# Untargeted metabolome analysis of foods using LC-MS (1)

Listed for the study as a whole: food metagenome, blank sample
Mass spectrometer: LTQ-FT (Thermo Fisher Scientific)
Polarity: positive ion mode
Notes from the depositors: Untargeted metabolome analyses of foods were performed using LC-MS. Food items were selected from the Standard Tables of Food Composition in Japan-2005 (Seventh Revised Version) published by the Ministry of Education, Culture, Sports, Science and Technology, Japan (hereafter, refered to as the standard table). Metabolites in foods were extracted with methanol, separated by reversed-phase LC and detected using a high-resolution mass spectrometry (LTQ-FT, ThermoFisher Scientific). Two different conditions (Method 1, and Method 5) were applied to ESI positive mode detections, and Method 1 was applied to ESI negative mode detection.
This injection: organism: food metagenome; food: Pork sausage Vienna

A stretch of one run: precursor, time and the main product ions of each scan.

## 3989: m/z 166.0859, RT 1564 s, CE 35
very strong: 119.9656. medium: 148.8910.

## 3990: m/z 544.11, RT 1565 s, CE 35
very strong: 518.0967,505.7400. medium: 523.4268,518.9387,498.4320,432.0577,425.0530,414.0943,412.9557,383.7778,360.1420,354.1114,349.8554,258.8628.

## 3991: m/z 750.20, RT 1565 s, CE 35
very strong: 719.7044,652.1938. strong: 667.2776,651.0649,632.2003,439.3899. medium: 679.9045,662.7780,634.3139,627.1484,612.3489,524.3998,333.6887,282.9325.

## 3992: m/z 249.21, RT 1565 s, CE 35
very strong: 173.0491. strong: 231.9707,231.0220,203.1549. medium: 192.9593,136.1553,116.9095,115.0907,108.9147,100.9600.

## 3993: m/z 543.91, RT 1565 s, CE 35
very strong: 505.7057. strong: 518.3636,431.0522. medium: 523.8083,514.6273,507.2116,452.4513,413.1475. weak: 527.5829,483.1592,460.2595,432.0911,425.3275,415.0806.

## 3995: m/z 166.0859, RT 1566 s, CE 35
very strong: 119.9268. medium: 148.9687.

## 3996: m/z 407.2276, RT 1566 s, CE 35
very strong: 311.2588,214.1528,213.1349. medium: 310.2427,278.8540,195.1195,178.8772. weak: 362.0242,350.3930,333.2452,326.6807,277.1532,196.0044,125.8621.

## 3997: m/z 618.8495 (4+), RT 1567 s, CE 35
very strong: 1996.7059,1895.0861,681.9548. strong: 1999.9259,1991.6171,1975.5448,1960.4896,1945.4523,1944.2504,1900.9113,1878.7410. medium: 1990.1478,610.5080,605.8663.

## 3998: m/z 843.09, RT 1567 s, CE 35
very strong: 372.6265.

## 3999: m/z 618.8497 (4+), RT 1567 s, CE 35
very strong: 1934.3973,681.7297. strong: 1999.1876,1993.2316,1863.0018,1799.3849. medium: 1992.1786,1987.4813,1984.1262,1973.8655,1958.1923,1942.0228,739.1252,464.4006.

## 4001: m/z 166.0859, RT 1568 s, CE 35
very strong: 119.9851. medium: 148.9567.

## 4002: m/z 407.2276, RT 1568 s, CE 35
very strong: 311.2791,214.1898. strong: 399.2915,390.2381,310.2970. medium: 376.1643,344.8757,279.2256,261.3137,126.0428. weak: 266.2863,166.9270,165.9649.

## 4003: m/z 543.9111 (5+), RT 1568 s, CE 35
very strong: 1989.5114. strong: 1998.8190,1994.7507,1993.2589,1990.5570,1977.5154,1961.0326,572.3239,505.7290. medium: 1970.9298,1931.9178,1884.3088,1878.5460,615.4789.

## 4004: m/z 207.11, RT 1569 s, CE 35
very strong: 151.0083,132.9279. strong: 189.0322,178.8570,145.1100. medium: 161.0092,141.0307. weak: 166.0128.

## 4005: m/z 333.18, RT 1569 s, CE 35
very strong: 315.3113,284.2266,114.0762. strong: 323.7220,305.3257,297.2139,269.1734,243.9763,211.9480,175.0544,138.1313. medium: 316.2045,252.0708,130.0603.

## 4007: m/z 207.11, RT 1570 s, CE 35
very strong: 150.9578. strong: 132.9699. medium: 189.0429,170.7888,164.9332,161.0499,147.1518,145.0285. weak: 123.0191,111.1075.

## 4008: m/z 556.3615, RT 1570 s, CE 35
very strong: 538.4055,518.9973,237.9116. strong: 502.6143,436.7230,391.0391,273.9155. medium: 539.0419,520.0164,510.8492,365.2170,345.3959,255.9805. weak: 396.3912.

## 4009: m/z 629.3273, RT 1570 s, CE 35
very strong: 594.2552. strong: 619.9849,612.6147,611.5045,531.4284,483.8085,464.2035,278.2587. medium: 600.5552,590.5278,513.1015,497.9104,467.2418,402.2232.

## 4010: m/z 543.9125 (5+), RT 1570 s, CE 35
very strong: 1951.3629. strong: 1996.8717,1989.7311,1919.0944,505.6848. medium: 1983.5697,1981.0551,1968.8971,1960.2001,1932.9650,1924.6276,1901.4716,1895.0656,572.3906.

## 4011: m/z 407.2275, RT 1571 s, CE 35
very strong: 311.2156,214.2231,213.0848. strong: 310.2442. medium: 390.1917,278.8560,194.8975. weak: 399.2494,385.9348,350.2494,324.0139,243.9894,196.1621,166.0277.

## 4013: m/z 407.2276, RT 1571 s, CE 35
very strong: 310.1558,213.0736. medium: 195.0763. weak: 389.1904,305.9637,292.3564,278.0369.

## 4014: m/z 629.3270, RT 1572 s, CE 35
very strong: 599.4193,590.3182,524.5781,513.2149,467.3336,398.2730,351.1061,341.3156. strong: 610.9415,481.5096,418.3043,361.2789,281.0709. medium: 531.1412.

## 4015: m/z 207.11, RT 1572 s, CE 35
very strong: 150.9371,133.0678. strong: 144.9893. medium: 178.8011,170.0041,165.8956. weak: 176.1175,164.1608,131.8290.

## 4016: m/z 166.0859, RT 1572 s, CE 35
very strong: 120.9655. medium: 149.9738,120.0786. weak: 148.9982.

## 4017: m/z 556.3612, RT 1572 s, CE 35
very strong: 538.1822,523.8474,390.9059. strong: 499.5927,467.4514,274.2333,265.2297. medium: 519.9789,469.3950,439.7109,297.3710,279.3392,250.2988,183.1511.

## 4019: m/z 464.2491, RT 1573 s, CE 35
very strong: 310.2410. medium: 349.2650. weak: 252.0900,213.0850,195.0160.

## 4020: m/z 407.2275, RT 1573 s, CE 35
very strong: 310.1820,213.1163. medium: 277.9950. weak: 389.6701,222.9436,194.9200.

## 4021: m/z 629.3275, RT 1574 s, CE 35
very strong: 619.9722,611.2436. strong: 607.3394,546.6501,487.2849,464.3406,463.3147. medium: 611.9812,593.2867,543.2075,537.1727,500.1760,445.9332,433.4324.

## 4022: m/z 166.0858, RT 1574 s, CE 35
very strong: 121.0248. medium: 150.0047,120.0760. weak: 148.8743.

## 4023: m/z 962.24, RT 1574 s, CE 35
very strong: 805.1430,772.9062. strong: 798.5258. medium: 943.8860.

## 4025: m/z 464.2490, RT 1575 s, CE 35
very strong: 310.1618. medium: 349.2096. weak: 252.1425,213.0518,194.9602.

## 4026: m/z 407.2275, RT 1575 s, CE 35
very strong: 310.2286,213.1763. weak: 357.6502,277.3054,194.9846.

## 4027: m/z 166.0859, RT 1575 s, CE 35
very strong: 120.9279. medium: 149.9274,120.0659. weak: 148.8189.

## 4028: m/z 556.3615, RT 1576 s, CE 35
very strong: 391.1112,239.9531. strong: 538.8226,538.1983,494.4565,492.2557,428.3607,417.4525,411.4044. medium: 362.9560,338.7901,274.0222. weak: 426.9724.

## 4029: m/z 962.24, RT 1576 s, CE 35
very strong: 866.3916,705.2145,542.3193. strong: 770.2921.

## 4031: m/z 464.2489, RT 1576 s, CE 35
very strong: 310.1765. medium: 349.2440. weak: 252.1339,213.1253.

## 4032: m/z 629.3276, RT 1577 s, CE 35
very strong: 612.0640,532.1563,393.1893. strong: 570.8511,564.1031,539.3393,288.9761. medium: 607.6664,602.5789,586.6960,546.9573,495.9637,458.5583,362.1614.

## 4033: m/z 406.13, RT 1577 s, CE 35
very strong: 277.0917. strong: 331.1893. medium: 389.2068,388.2683,343.0826,258.9939,177.0316. weak: 313.2037,310.2556,179.1228,161.9705.

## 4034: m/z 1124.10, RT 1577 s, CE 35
very strong: 902.2084. strong: 781.0507. medium: 958.6501.

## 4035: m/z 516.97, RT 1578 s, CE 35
very strong: 495.3774,410.9309,329.1052. strong: 436.4393,389.3803,352.2136,350.4328,226.2271,167.1238. medium: 509.0318,369.1342,351.2160,341.0017,165.9202.

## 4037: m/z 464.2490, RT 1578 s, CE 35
very strong: 311.1558,310.1689. medium: 350.2606,349.2115. weak: 447.0682,253.1824,214.1445,213.1538.

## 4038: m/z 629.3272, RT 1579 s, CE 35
very strong: 611.8240. strong: 610.7174,533.1554,531.9055,516.8953,497.2625,465.4263,253.1901. medium: 613.0231,603.3756,550.3352,538.0812,387.4044,221.2353.

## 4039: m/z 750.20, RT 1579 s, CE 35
very strong: 531.4855,324.6028. medium: 440.4507.

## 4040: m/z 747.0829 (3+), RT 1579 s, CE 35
very strong: 1990.3362,1966.6742,1928.2374. strong: 1995.2426,1963.8746,1954.4542,1950.2303,1942.7483. medium: 1991.4503,1977.5126,1952.8352,1948.6906,1937.1038,438.4207.

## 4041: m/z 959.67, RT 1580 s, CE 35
very strong: 862.9026,801.4347,794.3071,790.1579. strong: 910.1153,795.2093,792.8841,739.0192,658.4490. medium: 532.4641,388.2934.

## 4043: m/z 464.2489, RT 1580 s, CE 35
very strong: 311.1949,310.2108. medium: 350.2695. weak: 349.2505,252.0146,214.1672.

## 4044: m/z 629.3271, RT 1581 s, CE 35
very strong: 615.7339,465.3000. strong: 621.9528,612.4324,587.8782,541.1838,540.0365,502.2670,449.7906,425.8181,199.0568. medium: 558.7120,501.3970,357.1133.

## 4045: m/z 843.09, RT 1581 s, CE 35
very strong: 660.3146. strong: 799.2834. medium: 716.3152.

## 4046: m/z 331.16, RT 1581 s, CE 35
very strong: 166.0662. strong: 313.3287,311.2496,252.7365,242.0312. medium: 314.3043,303.0883,289.9594,225.0867,198.8695,197.0867,120.0507. weak: 254.9053,167.8078.

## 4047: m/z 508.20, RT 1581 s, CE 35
very strong: 165.9905. medium: 489.8114,488.0909,471.3686,470.2307,464.8324,448.4205,410.2573,385.3966,342.8792. weak: 472.1241,436.0836,394.8487,346.1060.

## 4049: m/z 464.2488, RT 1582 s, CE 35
very strong: 311.2647,310.2126. medium: 350.3627,349.2979,213.0675. weak: 214.2465.

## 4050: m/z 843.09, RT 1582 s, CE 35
very strong: 794.0701,745.5262,590.1585,495.4044. strong: 806.0753,754.9570,711.2240,709.7065,679.2228,659.8400,585.5898,514.0434,246.0874. medium: 715.1844.

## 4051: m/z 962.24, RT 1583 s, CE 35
very strong: 860.3239,757.9058. strong: 811.5008.

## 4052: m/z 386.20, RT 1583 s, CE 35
very strong: 367.8608,221.1903,220.2604. strong: 377.3446,345.1853,329.3257,250.1559,186.2054. medium: 352.3111,309.1626,292.0546,289.9185,258.3202,257.2281.

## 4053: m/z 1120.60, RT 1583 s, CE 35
very strong: 990.4729,878.9180,628.2530. strong: 987.9701,878.1298.

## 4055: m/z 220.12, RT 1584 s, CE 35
very strong: 202.0379. strong: 184.0765. medium: 174.1379,89.8869.

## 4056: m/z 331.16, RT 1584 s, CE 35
very strong: 166.0553. medium: 301.1337,287.2159,242.1678. weak: 289.8141,257.0989,198.8364.

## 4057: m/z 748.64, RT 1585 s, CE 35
very strong: 730.5936,439.4180. strong: 740.0728,665.8267,651.2901,633.4125,583.2383,582.2012,554.0212,438.2910. medium: 731.3142,725.5760,404.3109,397.1168.

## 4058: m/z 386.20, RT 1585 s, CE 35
very strong: 368.0925,221.1348. strong: 378.6991,340.3360,329.7768,220.0748,166.1329. medium: 371.0605,345.3513,312.8250,300.1630,274.0388,202.9903,192.1130.

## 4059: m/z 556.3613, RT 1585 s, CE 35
very strong: 546.7145,538.9963,392.3054,391.4257. strong: 528.0443,470.0179,421.2383. medium: 540.2737,535.5530,518.9912,341.1343,332.3552.

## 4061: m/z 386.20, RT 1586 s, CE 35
very strong: 221.0009. strong: 363.6601,358.0710. medium: 366.2461,345.0962,340.1418,296.1778,252.0411,224.8521,221.9052,166.1125. weak: 212.8863.

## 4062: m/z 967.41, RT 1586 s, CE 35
very strong: 884.4233,795.4219. strong: 949.0850. medium: 869.3032,805.3461,801.9384,641.7704.

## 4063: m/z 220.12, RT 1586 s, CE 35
very strong: 202.0558. strong: 183.9735. medium: 89.9713. weak: 174.0543,115.9400.

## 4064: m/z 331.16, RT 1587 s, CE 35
very strong: 166.0969. strong: 242.1643. medium: 321.8894,313.0750,295.1067,285.1129,255.1175,253.0265. weak: 301.2330,287.1065,259.1502,243.0320,174.8304,164.8161.

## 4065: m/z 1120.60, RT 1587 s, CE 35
very strong: 890.0544.

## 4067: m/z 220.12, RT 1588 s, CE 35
very strong: 202.0717. strong: 184.0933. medium: 174.1374. weak: 115.8868.

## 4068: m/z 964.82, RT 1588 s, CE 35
very strong: 681.0736. strong: 728.3893.

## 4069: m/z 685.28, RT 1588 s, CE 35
very strong: 520.3120. medium: 666.9531,536.1396,184.2870.

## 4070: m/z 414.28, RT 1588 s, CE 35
very strong: 249.0956. strong: 166.1146. medium: 398.7653,396.9598,395.9926,285.0957,230.9868,205.9369,173.0415. weak: 368.1229,355.1815,341.1786,316.1700.

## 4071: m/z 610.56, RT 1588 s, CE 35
very strong: 527.7350,445.2645,403.7554. strong: 592.5015. medium: 578.4769,518.5444,427.0386,390.9976.

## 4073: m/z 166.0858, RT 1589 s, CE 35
very strong: 119.9611. medium: 148.9043. weak: 147.7781.

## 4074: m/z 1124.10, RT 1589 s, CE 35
very strong: 979.0825. strong: 991.8242,956.2102. medium: 973.5333,642.2164.

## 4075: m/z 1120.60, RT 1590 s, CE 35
very strong: 865.4679,487.6996. strong: 733.0135,375.6424.

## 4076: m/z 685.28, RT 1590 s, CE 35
very strong: 520.2666. weak: 635.1766,601.8223.

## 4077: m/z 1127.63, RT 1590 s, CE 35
very strong: 975.8544.

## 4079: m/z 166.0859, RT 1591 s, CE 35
very strong: 119.9356. medium: 148.9235.

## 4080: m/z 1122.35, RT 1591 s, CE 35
very strong: 990.0524. strong: 991.0287,877.9781,791.5046,553.1621. medium: 890.1183,879.0406,666.2997,493.2796.

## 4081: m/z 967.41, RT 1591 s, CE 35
very strong: 380.9571. strong: 903.3203,755.1929.

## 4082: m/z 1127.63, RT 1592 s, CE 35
very strong: 1097.8604. medium: 383.1682.

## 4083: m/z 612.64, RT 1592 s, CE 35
very strong: 538.5561,514.2051,493.3842,447.3496,369.0955. strong: 601.1989,596.0207,593.8969,483.2383,446.3716,409.1132. medium: 484.5568,402.0971,393.3915.

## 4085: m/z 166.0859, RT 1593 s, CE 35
very strong: 119.9321. medium: 148.9171.

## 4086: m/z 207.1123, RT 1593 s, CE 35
very strong: 151.0273. strong: 189.0190,178.8583,144.9273,132.9037. medium: 161.0411,88.9404. weak: 192.8597,164.8598,146.9156,123.1083,116.9522.

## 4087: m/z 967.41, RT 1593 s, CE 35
very strong: 949.3377,844.3658,560.3915. strong: 958.0623,742.9865,540.6339,432.9370. medium: 646.2206,631.3769,604.1966.

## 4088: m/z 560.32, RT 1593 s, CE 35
very strong: 551.9355,542.2128,441.9227. strong: 516.2288,394.8722,356.3159. medium: 393.9909,351.1027,215.0061.

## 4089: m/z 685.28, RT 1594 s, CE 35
very strong: 520.1393. strong: 649.2002,404.0225. medium: 666.1497. weak: 669.0649.

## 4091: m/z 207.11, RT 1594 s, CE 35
very strong: 151.0282. strong: 188.9939,145.0597,132.9677. medium: 160.9523,88.9351. weak: 192.2356,118.0282,100.9699.

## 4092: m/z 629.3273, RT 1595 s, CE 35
very strong: 591.2036. medium: 463.9363.

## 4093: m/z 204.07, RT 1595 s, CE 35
very strong: 185.9969. strong: 157.9382,114.8663. medium: 186.9655. weak: 162.8884.

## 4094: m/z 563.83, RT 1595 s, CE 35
very strong: 554.9545,528.0882,490.4619,403.1080. strong: 557.2186,551.7441,546.4937,545.3915,521.9578,517.2214,489.1942,459.6926,417.1208,259.0706.

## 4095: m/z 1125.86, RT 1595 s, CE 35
very strong: 1024.5720,996.8691,838.0718. strong: 868.2106.

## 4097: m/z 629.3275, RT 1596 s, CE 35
very strong: 611.1945,464.2006. strong: 609.1102,537.3109,501.5158. medium: 592.5826,590.9697,498.7137,440.4739.
